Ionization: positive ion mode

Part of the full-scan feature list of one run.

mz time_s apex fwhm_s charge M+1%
117.931 473 1.1e1 3 - -
607.298 473 1.1e1 5 - -
128.949 474 6.7e1 6 - -
159.957 475 1.9e1 5 - -
184.976 475 1.3e1 4 - -
169.975 476 2.3e1 8 - -
111.516 476 1.3e1 9 - -
113.961 477 6.2e1 16 - -
112.956 477 1.6e1 4 - -
114.968 477 1.5e1 8 - -
157.079 477 1.0e1 4 - -
143.955 478 1.1e1 4 - -
303.874 478 1.1e1 5 - -
159.961 478 1.9e1 6 - -
113.959 480 6.1e1 5 - -
505.206 481 1.9e1 3 - -
149.946 482 1.2e1 6 - -
184.976 482 1.4e1 5 - -
140.991 482 1.2e1 3 - -
258.887 483 1.0e1 4 - -
128.951 485 6.4e1 6 - -
241.875 485 1.7e1 7 - -
110.013 486 2.6e1 12 - -
114.966 486 1.3e1 3 - -
182.973 487 1.3e1 6 - -
171.982 487 1.3e1 5 - -
186.955 487 6.0e1 30 - -
154.983 487 2.1e1 3 - -
145.923 488 1.9e1 2 - -
112.954 488 1.6e1 10 - -
157.995 489 1.8e1 4 - -
143.956 489 1.1e1 6 - -
112.510 489 1.0e1 8 - -
102.010 490 1.1e1 7 - -
115.961 490 1.9e1 9 - -
165.986 490 1.0e1 5 - -
157.084 491 1.0e1 8 - -
303.873 491 1.0e1 10 - -
149.951 491 9.8e0 6 - -
112.955 493 1.8e1 3 - -
169.975 494 1.8e1 8 - -
182.971 494 1.7e1 9 - -
186.950 495 5.6e1 5 - -
111.982 495 2.8e1 14 - -
115.964 495 2.6e1 9 - -
184.987 495 1.2e1 4 - -
141.958 496 4.8e1 11 - -
156.959 496 1.4e1 4 - -
171.982 496 1.4e1 3 - -
111.514 496 1.2e1 9 - -
113.961 498 6.8e1 30 - -
140.991 498 1.3e1 3 - -
236.936 498 1.3e1 6 - -
157.993 499 1.6e1 7 - -
143.958 501 1.6e1 5 - -
117.933 501 1.0e1 4 - -
172.973 501 1.0e1 4 - -
111.981 503 3.3e1 7 - -
228.187 504 1.8e1 4 - -
258.879 504 1.5e1 8 - -
114.964 504 1.5e1 3 - -
139.986 505 2.0e1 4 - -
143.953 506 1.7e1 4 - -
171.989 506 1.5e1 11 - -
115.962 506 1.4e1 4 - -
186.951 506 5.1e1 8 - -
111.977 507 2.8e1 3 - -
141.959 507 4.5e1 9 - -
159.963 510 1.8e1 8 - -
139.986 511 1.8e1 4 - -
112.956 511 1.9e1 25 - -
111.976 512 2.7e1 7 - -
143.955 512 1.4e1 7 - -
141.956 512 4.2e1 14 - -
265.099 512 2.7e1 4 - -
100.505 512 2.2e1 37 - -
115.959 512 1.6e1 5 - -
258.876 513 1.3e1 4 - -
169.964 514 1.3e1 5 - -
111.518 515 1.5e1 11 - -
112.009 516 3.9e1 5 - -
111.513 518 1.4e1 4 - -
113.961 520 6.6e1 104 - -
184.968 520 1.4e1 6 - -
111.980 521 3.0e1 9 - -
265.094 521 1.4e1 4 - -
115.959 522 2.1e1 3 - -
182.976 522 1.8e1 5 - -
241.875 522 1.8e1 5 - -
130.964 523 6.1e1 59 - -
100.504 523 2.7e1 5 - -
157.998 523 2.2e1 9 - -
156.963 523 1.9e1 9 - -
100.507 524 2.0e1 12 - -
159.960 526 1.8e1 4 - -
303.872 528 1.2e1 5 - -
141.958 528 4.2e1 4 - -
111.980 528 2.9e1 5 - -
115.962 528 2.3e1 3 - -
159.964 528 1.7e1 8 - -
143.956 529 1.9e1 7 - -
112.967 529 1.5e1 3 - -
145.927 529 1.5e1 3 - -
117.934 529 1.1e1 7 - -
128.950 531 6.2e1 9 - -
241.875 531 2.0e1 4 - -
169.977 531 2.3e1 5 - -
171.985 532 1.7e1 5 - -
114.966 532 1.3e1 5 - -
157.077 532 1.2e1 8 - -
126.953 532 1.0e1 5 - -
111.516 533 1.7e1 5 - -
145.925 533 1.8e1 3 - -
143.959 534 1.6e1 4 - -
199.980 534 1.2e1 6 - -
115.962 534 2.3e1 17 - -
113.016 534 1.0e1 6 - -
425.131 537 3.0e1 5 - -
153.977 537 1.2e1 4 - -
337.255 537 1.0e1 4 - -
105.067 537 4.9e1 7 - -
433.238 537 4.8e1 4 - -
184.975 537 2.0e1 4 - -
111.516 537 1.7e1 4 - -
100.505 538 2.7e1 16 - -
795.310 538 2.1e1 9 - -
113.963 539 6.1e1 7 - -
128.947 539 5.1e1 20 - -
112.517 539 1.1e1 14 - -
419.216 539 5.1e1 7 - -
111.983 539 2.2e1 5 - -
139.986 540 2.3e1 5 - -
466.210 540 3.6e1 5 - -
112.956 540 1.9e1 6 - -
241.881 541 1.9e1 5 - -
796.309 541 1.6e1 3 - -
486.088 541 2.5e1 3 - -
126.961 541 1.2e1 4 - -
112.012 542 4.7e1 71 - -
145.924 542 1.4e1 7 - -
141.954 542 4.6e1 18 - -
404.192 542 3.4e1 3 1 38
110.015 542 2.9e1 40 - -
420.215 543 1.1e1 5 - -
369.169 543 1.3e1 4 - -
404.197 544 3.7e1 3 - -
419.221 544 5.6e1 6 - -
157.999 544 1.4e1 4 - -
105.066 545 4.9e1 13 - -
466.207 545 2.8e1 8 - -
487.091 545 1.4e1 3 - -
111.515 545 1.3e1 5 - -
184.985 546 1.4e1 6 - -
241.878 546 1.4e1 4 - -
467.245 546 1.3e1 4 - -
433.235 546 4.1e1 3 - -
110.013 546 2.6e1 6 - -
369.151 546 1.4e1 3 - -
112.953 547 1.6e1 6 - -
143.955 547 1.4e1 6 - -
156.960 547 1.0e1 6 - -
139.985 547 2.1e1 5 - -
121.062 548 2.7e1 6 - -
486.090 548 2.0e1 5 - -
113.012 548 1.3e1 5 - -
420.219 548 1.3e1 2 - -
117.958 548 1.0e1 6 - -
114.970 548 1.5e1 8 - -
159.955 549 1.3e1 4 - -
186.956 550 5.0e1 6 - -
389.167 550 2.8e1 4 - -
795.317 550 1.9e1 5 - -
184.970 550 1.6e1 4 - -
159.965 551 1.4e1 3 - -
115.960 552 1.8e1 7 - -
169.975 554 2.1e1 6 - -
154.986 554 1.8e1 5 - -
486.098 554 1.2e1 5 - -
157.997 555 1.4e1 5 - -
105.068 556 3.7e1 16 - -
258.879 556 1.3e1 3 - -
433.230 556 4.0e1 9 - -
281.094 556 1.6e1 4 - -
159.962 556 1.3e1 3 - -
267.117 557 3.1e1 2 - -
115.958 557 2.2e1 3 - -
158.001 557 1.6e1 7 - -
141.952 558 4.3e1 4 - -
139.983 558 2.6e1 4 - -
466.218 559 2.4e1 4 - -
241.878 559 1.8e1 3 - -
795.319 559 1.0e1 3 - -
117.933 559 1.0e1 4 - -
369.145 560 1.0e1 6 - -
419.218 560 4.7e1 13 - -
159.959 560 1.3e1 5 - -
112.513 560 1.1e1 8 - -
169.969 561 1.7e1 6 - -
100.008 561 1.0e1 4 - -
267.110 561 2.2e1 4 - -
110.015 564 3.0e1 11 - -
157.997 564 1.3e1 5 - -
113.010 564 1.2e1 3 - -
113.963 564 5.5e1 3 - -
112.952 564 1.6e1 9 - -
236.942 565 1.1e1 5 - -
157.078 567 1.3e1 8 - -
156.961 567 1.2e1 4 - -
110.012 568 3.4e1 6 - -
157.082 569 1.6e1 9 - -
112.955 571 2.0e1 5 - -
241.879 571 1.9e1 7 - -
169.974 572 2.6e1 13 - -
159.963 572 1.7e1 9 - -
100.006 572 1.0e1 6 - -
141.955 573 4.3e1 18 - -
184.981 573 1.9e1 3 - -
145.929 573 1.2e1 4 - -
128.948 574 5.4e1 22 - -
112.959 574 1.6e1 4 - -
112.515 574 1.1e1 4 - -
111.979 575 2.5e1 3 - -
158.004 575 1.3e1 5 - -
139.984 576 2.3e1 17 - -
186.954 577 4.8e1 9 - -
171.989 577 1.0e1 4 - -
130.963 578 5.1e1 34 - -
241.876 578 2.3e1 4 - -
158.000 578 1.4e1 5 - -
154.993 578 1.7e1 5 - -
186.950 579 5.2e1 6 - -
182.984 579 1.7e1 4 - -
130.002 579 1.2e1 4 - -
101.072 579 1.1e1 6 - -
143.956 580 2.5e1 11 - -
115.961 580 1.9e1 6 - -
112.953 580 1.5e1 6 - -
184.977 582 2.3e1 6 - -
112.512 582 1.1e1 12 - -
141.955 583 5.2e1 8 - -
140.996 583 1.5e1 5 - -
171.987 583 1.4e1 3 - -
157.079 585 1.4e1 5 - -
156.965 585 1.2e1 3 - -
186.948 587 4.5e1 4 - -
154.979 587 1.5e1 4 - -
113.008 588 1.3e1 4 - -
145.922 588 1.3e1 7 - -
111.513 588 1.6e1 3 - -
114.963 588 1.2e1 9 - -
100.505 589 2.7e1 42 - -
186.954 589 5.4e1 8 - -
169.980 590 1.5e1 7 - -
184.977 590 2.3e1 5 - -
157.996 591 1.7e1 5 - -
145.933 591 1.4e1 6 - -
460.259 592 1.7e1 7 - -
111.979 593 2.2e1 13 - -
183.086 594 1.1e1 5 - -
111.518 594 2.0e1 21 - -
158.001 594 1.2e1 6 - -
171.984 594 1.1e1 6 - -
128.946 595 5.3e1 4 - -
102.027 595 1.0e1 2 - -
184.975 596 2.0e1 6 - -
114.968 596 1.0e1 6 - -
154.981 597 2.6e1 3 - -
415.197 597 2.4e1 4 - -
460.250 597 1.2e1 3 - -
186.958 598 4.8e1 5 - -
112.957 598 1.6e1 5 - -
110.012 599 3.5e1 6 - -
159.962 599 1.2e1 6 - -
128.948 599 5.4e1 16 - -
157.995 600 1.5e1 4 - -
258.892 600 1.4e1 4 - -
154.988 601 1.5e1 3 - -
139.986 602 2.8e1 13 - -
111.979 603 1.7e1 8 - -
143.957 603 1.9e1 7 - -
111.513 603 1.7e1 10 - -
165.982 603 1.0e1 5 - -
141.957 604 5.1e1 9 - -
677.357 605 1.3e1 9 - -
112.953 605 1.6e1 7 - -
169.971 605 1.5e1 3 - -
112.514 605 1.1e1 4 - -
159.960 605 1.1e1 3 - -
154.980 606 1.2e1 8 - -
184.974 608 2.0e1 4 - -
110.015 608 3.1e1 48 - -
113.013 608 1.3e1 4 - -
101.065 608 1.0e1 7 - -
700.344 609 3.8e1 6 - -
186.955 609 5.4e1 6 - -
140.991 610 1.2e1 4 - -
159.959 610 1.1e1 8 - -
112.953 610 1.4e1 3 - -
100.010 610 1.1e1 8 - -
141.959 611 4.4e1 4 - -
390.317 611 1.9e1 5 - -
460.260 611 1.5e1 5 - -
171.989 611 1.2e1 10 - -
111.980 612 1.9e1 3 - -
367.628 612 1.0e1 3 - -
476.258 613 4.8e1 5 - -
354.262 613 2.4e1 5 - -
366.134 613 2.1e1 6 - -
360.309 613 1.1e1 4 - -
346.288 614 3.0e1 5 - -
446.247 614 1.2e1 3 - -
157.080 614 1.2e1 3 - -
165.983 614 1.1e1 6 - -
128.946 615 4.8e1 12 - -
498.300 615 1.5e1 4 - -
115.959 615 1.7e1 5 - -
114.970 615 1.2e1 3 - -
186.954 616 5.1e1 9 - -
117.957 616 1.2e1 4 - -
476.264 616 5.8e1 5 - -
130.964 616 4.0e1 9 - -
346.282 616 3.1e1 6 - -
140.990 616 1.0e1 4 - -
241.888 617 1.8e1 5 - -
113.010 617 1.4e1 6 - -
100.007 617 1.0e1 2 - -
139.986 618 3.2e1 3 - -
157.998 618 1.4e1 11 - -
437.170 618 1.0e1 5 - -
446.254 619 1.6e1 4 - -
169.973 619 1.5e1 9 - -
101.505 619 1.0e1 3 - -
141.955 619 5.0e1 13 - -
111.518 619 2.1e1 13 - -
346.288 620 2.4e1 12 - -
337.228 621 4.8e1 9 - -
139.981 621 2.6e1 4 - -
660.344 621 1.7e1 7 - -
694.387 621 6.7e1 13 1 44
367.140 621 2.9e1 6 - -
261.214 621 2.7e1 10 - -
701.322 621 1.9e1 4 - -
730.268 622 6.8e1 19 - -
112.954 623 1.9e1 5 - -
732.270 623 1.8e1 6 - -
367.639 623 1.5e1 14 - -
366.140 624 2.2e1 6 - -
335.247 625 4.7e1 13 - -
337.226 626 4.8e1 3 - -
141.958 626 4.1e1 6 - -
367.134 627 3.0e1 17 - -
186.955 627 4.2e1 6 - -
115.962 627 2.5e1 42 - -
158.000 628 1.4e1 5 - -
143.955 629 3.0e1 13 - -
165.979 630 1.2e1 4 - -
154.982 630 1.9e1 2 - -
694.378 632 6.5e1 8 - -
381.249 632 3.4e1 9 - -
366.144 632 1.7e1 8 - -
144.978 632 1.2e1 4 - -
157.081 633 1.6e1 8 - -
659.347 634 3.5e1 13 - -
701.344 634 2.9e1 8 - -
497.296 635 4.3e1 5 - -
520.262 635 3.7e1 3 - -
660.340 635 1.6e1 6 - -
141.956 635 4.4e1 10 - -
261.211 635 3.2e1 7 - -
498.284 635 1.8e1 5 - -
694.384 636 5.8e1 4 - -
354.264 636 3.7e1 6 - -
677.353 636 1.2e1 5 - -
335.251 636 3.5e1 17 - -
110.015 636 3.3e1 24 - -
261.218 636 2.9e1 3 - -
113.011 636 1.3e1 16 - -
492.258 637 2.2e1 5 - -
390.321 637 1.5e1 4 - -
111.981 638 1.9e1 8 - -
477.267 638 2.2e1 4 - -
101.065 638 1.1e1 4 - -
130.962 639 3.3e1 17 - -
101.070 639 1.4e1 7 - -
100.007 639 1.2e1 3 - -
695.381 639 1.5e1 2 - -
241.880 640 1.6e1 5 - -
169.969 640 1.1e1 6 - -
353.264 641 6.3e1 5 - -
100.505 641 3.4e1 19 - -
110.015 641 3.2e1 8 - -
157.996 641 1.4e1 10 - -
144.980 641 1.1e1 5 - -
159.957 642 1.2e1 7 - -
184.978 643 2.3e1 8 - -
143.955 643 2.2e1 4 - -
595.274 643 1.6e1 8 - -
278.213 644 2.4e1 3 - -
140.989 644 1.7e1 20 - -
141.959 644 5.1e1 15 - -
